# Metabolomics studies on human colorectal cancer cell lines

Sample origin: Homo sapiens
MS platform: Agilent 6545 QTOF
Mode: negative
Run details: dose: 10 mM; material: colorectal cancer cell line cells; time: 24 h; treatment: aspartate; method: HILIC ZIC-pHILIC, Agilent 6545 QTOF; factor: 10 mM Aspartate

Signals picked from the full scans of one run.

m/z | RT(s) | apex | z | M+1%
496.246 | 205 | 2.1e3 | - | -
717.555 | 206 | 9.2e3 | - | -
649.630 | 206 | 7.9e3 | - | -
715.507 | 206 | 7.9e3 | - | -
738.504 | 206 | 6.0e3 | - | -
672.486 | 206 | 5.3e3 | - | -
336.347 | 206 | 4.7e3 | - | -
730.542 | 206 | 4.3e3 | - | -
563.501 | 206 | 3.6e3 | - | -
855.590 | 206 | 3.3e3 | - | -
303.253 | 206 | 2.9e3 | - | -
61.009 | 206 | 2.6e3 | - | -
315.156 | 207 | 5.7e3 | - | -
725.521 | 207 | 4.7e3 | - | -
796.550 | 207 | 4.7e3 | - | -
66.020 | 207 | 3.2e3 | - | -
594.987 | 207 | 2.9e3 | - | -
689.523 | 207 | 2.5e3 | - | -
361.259 | 207 | 7.1e3 | - | -
112.985 | 207 | 3.7e3 | - | -
626.545 | 207 | 2.8e3 | - | -
309.299 | 207 | 2.7e3 | - | -
697.481 | 207 | 2.5e3 | - | -
297.241 | 207 | 2.3e3 | - | -
269.247 | 207 | 2.1e3 | - | -
265.167 | 208 | 6.8e3 | - | -
60.994 | 208 | 6.1e3 | - | -
844.946 | 208 | 4.5e3 | - | -
394.997 | 208 | 4.4e3 | - | -
874.664 | 209 | 7.3e3 | 1 | 50
671.463 | 209 | 6.1e3 | - | -
301.215 | 209 | 2.9e3 | - | -
741.523 | 209 | 2.8e3 | - | -
736.517 | 209 | 2.7e3 | - | -
266.151 | 209 | 2.4e3 | - | -
303.232 | 209 | 5.9e3 | - | -
298.153 | 209 | 5.8e3 | - | -
497.360 | 209 | 3.7e3 | - | -
337.329 | 209 | 3.2e3 | - | -
341.186 | 209 | 2.9e3 | - | -
